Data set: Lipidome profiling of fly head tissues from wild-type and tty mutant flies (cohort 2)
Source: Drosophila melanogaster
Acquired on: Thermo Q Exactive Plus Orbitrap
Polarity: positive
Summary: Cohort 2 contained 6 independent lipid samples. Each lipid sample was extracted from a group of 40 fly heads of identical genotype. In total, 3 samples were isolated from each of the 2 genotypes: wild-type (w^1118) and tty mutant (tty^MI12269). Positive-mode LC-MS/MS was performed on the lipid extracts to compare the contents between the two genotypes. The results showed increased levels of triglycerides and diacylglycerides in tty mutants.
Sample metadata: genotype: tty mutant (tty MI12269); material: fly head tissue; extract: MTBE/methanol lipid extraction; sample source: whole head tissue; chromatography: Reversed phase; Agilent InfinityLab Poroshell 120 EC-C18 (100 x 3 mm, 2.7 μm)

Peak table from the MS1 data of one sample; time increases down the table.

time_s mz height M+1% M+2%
802 694.518 2.3e5 - -
802 772.028 1.6e5 - -
802 806.342 1.5e5 - -
802 578.659 8.4e5 - -
802 512.439 6.0e5 - -
802 797.528 4.4e5 33 -
802 782.059 2.5e5 - -
802 518.468 2.2e5 - -
802 778.614 2.2e5 - -
802 600.506 2.1e5 - -
802 784.241 1.8e5 - -
802 1159.833 1.6e5 - -
802 792.565 1.6e5 - -
802 512.503 1.5e5 - -
803 724.527 1.6e5 - -
803 756.326 8.2e5 - -
803 769.270 4.5e5 - -
803 750.503 2.6e5 - -
803 703.590 2.4e5 - -
803 771.526 2.3e5 - -
803 550.475 1.7e5 - -
804 517.465 1.3e6 - -
804 729.525 1.2e6 - -
804 796.524 1.0e6 - -
804 769.558 9.1e5 87 -
804 549.391 8.4e5 31 -
804 564.534 5.7e5 43 -
804 781.052 4.7e5 - -
804 816.573 3.4e5 - -
804 499.435 3.2e5 - -
804 579.662 3.0e5 - -
804 761.489 2.3e5 - -
804 1161.732 1.9e5 - -
804 774.356 1.7e5 - -
804 1031.844 1.5e5 - -
804 699.543 1.4e5 - -
804 393.370 1.4e5 - -
804 506.428 1.4e5 - -
804 521.417 9.8e5 36 -
804 1043.845 5.5e5 69 30
804 859.689 2.8e5 - -
804 746.519 2.4e5 116 -
804 845.673 2.1e5 72 -
804 707.570 2.1e5 - -
804 523.435 1.9e5 - -
804 599.543 1.8e5 - -
804 771.064 1.6e5 - -
805 751.506 1.5e5 - -
805 776.598 3.3e5 - -
806 705.553 1.1e6 53 -
806 575.488 4.5e5 - -
806 697.524 2.6e5 43 -
806 805.321 2.3e5 - -
806 727.534 1.6e5 - -
807 710.528 4.9e5 - -
807 775.594 8.4e5 - -
807 783.068 4.2e5 - -
807 714.587 2.0e5 - -
807 579.480 1.3e5 - -
808 689.549 1.1e6 - -
808 575.503 7.8e5 41 -
808 760.485 6.0e5 - -
808 1069.860 1.8e5 66 -
808 500.439 1.4e5 - -
808 709.525 1.2e6 - -
808 554.513 1.1e6 49 8
808 803.625 8.0e5 - -
808 768.550 6.0e5 - -
808 754.477 5.3e5 39 -
808 566.477 4.1e5 29 -
808 576.494 2.9e5 - -
808 760.028 2.9e5 - -
808 794.059 2.3e5 - -
809 549.473 1.7e5 - -
809 624.556 1.6e5 - -
810 560.436 9.3e5 21 -
810 536.503 5.1e5 48 -
810 796.592 2.8e5 - -
810 709.580 2.0e5 - -
810 670.535 1.8e5 - -
810 558.472 1.8e5 - -
810 817.642 6.9e5 56 -
810 520.444 5.1e5 21 -
810 702.533 4.2e5 - -
810 720.533 4.1e5 - -
810 537.451 3.8e5 50 -
810 726.503 3.7e5 - -
810 804.629 3.6e5 - -
810 722.508 3.6e5 54 -
810 711.566 2.0e5 - -
810 890.655 1.8e5 - -
810 577.498 1.4e5 - -
811 576.483 2.2e5 - -
811 669.532 2.8e5 - -
811 767.583 2.7e5 - -
811 823.542 1.9e5 - -
811 888.569 1.8e5 - -
811 773.036 1.8e5 - -
812 556.484 1.1e6 12 -
812 808.572 1.1e6 - -
812 752.606 6.3e5 - -
812 519.496 6.0e5 - -
812 708.576 5.5e5 - -
812 713.559 5.2e5 - -
812 727.590 3.3e5 - -
812 731.569 2.7e5 - -
812 727.508 2.2e5 - -
812 388.414 1.5e5 - -
812 602.494 1.4e5 - -
812 575.406 3.3e5 - -
812 756.622 1.9e5 - -
812 353.377 1.4e5 - -
812 885.704 1.3e5 - -
813 575.491 1.5e5 - -
813 726.586 5.2e5 - -
813 714.562 2.6e5 - -
813 768.588 1.8e5 - -
813 797.595 1.8e5 - -
813 520.499 1.4e5 - -
813 801.548 1.3e5 - -
814 543.481 1.3e6 - -
814 518.493 1.2e6 - -
814 507.440 7.3e5 - -
814 794.565 6.1e5 51 -
814 766.579 5.8e5 - -
814 822.540 3.6e5 - -
814 786.501 3.5e5 - -
814 601.502 3.2e5 - -
814 582.509 2.8e5 - -
814 792.595 2.0e5 - -
814 583.512 1.8e5 - -
814 770.612 6.2e5 53 -
815 718.572 3.4e5 52 -
815 809.575 2.8e5 - -
815 787.503 1.8e5 - -
815 650.511 1.7e5 - -
815 677.559 1.6e5 - -
816 846.279 9.3e5 35 -
816 676.527 5.9e5 - -
816 790.678 2.5e5 - -
816 544.484 2.5e5 - -
816 482.456 2.1e5 - -
816 558.485 1.9e5 - -
816 868.261 1.8e5 - -
816 592.493 1.7e5 - -
816 863.306 1.5e5 - -
816 568.566 1.5e5 - -
816 727.546 2.1e5 - -
817 829.642 5.6e5 - -
817 843.658 4.9e5 61 -
817 776.662 2.4e5 - -
817 693.570 2.1e5 - -
817 774.590 7.5e5 - -
817 679.374 5.4e5 - -
817 601.518 4.3e5 - -
817 746.549 4.1e5 - -
817 780.493 3.9e5 49 -
817 508.444 3.5e5 - -
817 677.531 3.2e5 - -
817 556.529 3.2e5 - -
817 525.451 2.3e5 - -
817 753.522 2.0e5 - -
818 799.605 2.1e5 - -
819 729.606 6.3e5 - -
819 548.540 5.3e5 42 -
819 631.512 3.9e5 - -
819 459.423 3.8e5 - -
819 671.547 2.2e5 - -
819 810.600 2.1e5 - -
819 602.522 2.1e5 - -
819 799.543 1.8e5 - -
819 777.666 1.4e5 - -
820 726.542 4.0e5 - -
820 702.561 3.1e5 - -
820 746.614 2.8e5 - -
820 592.565 1.8e5 - -
820 861.704 1.8e5 - -
820 1072.879 1.6e5 - -
820 548.515 1.4e5 - -
820 773.542 1.5e5 - -
821 728.603 1.3e6 - -
821 750.585 4.7e5 43 -
821 830.645 3.9e5 - -
821 798.539 3.6e5 - -
821 798.599 3.4e5 - -
821 563.466 2.2e5 - -
821 1059.876 2.0e5 - -
821 327.008 1.5e5 - -
821 432.885 1.3e5 - -
821 514.454 1.1e6 - -
821 558.509 9.5e5 - -
821 547.433 9.0e5 - -
821 630.509 8.6e5 - -
821 600.556 6.6e5 43 -
821 1072.944 5.3e5 67 -
821 540.526 5.2e5 - -
821 752.519 4.6e5 - -
821 745.592 4.2e5 - -
821 545.458 2.8e5 - -
821 602.494 2.0e5 - -
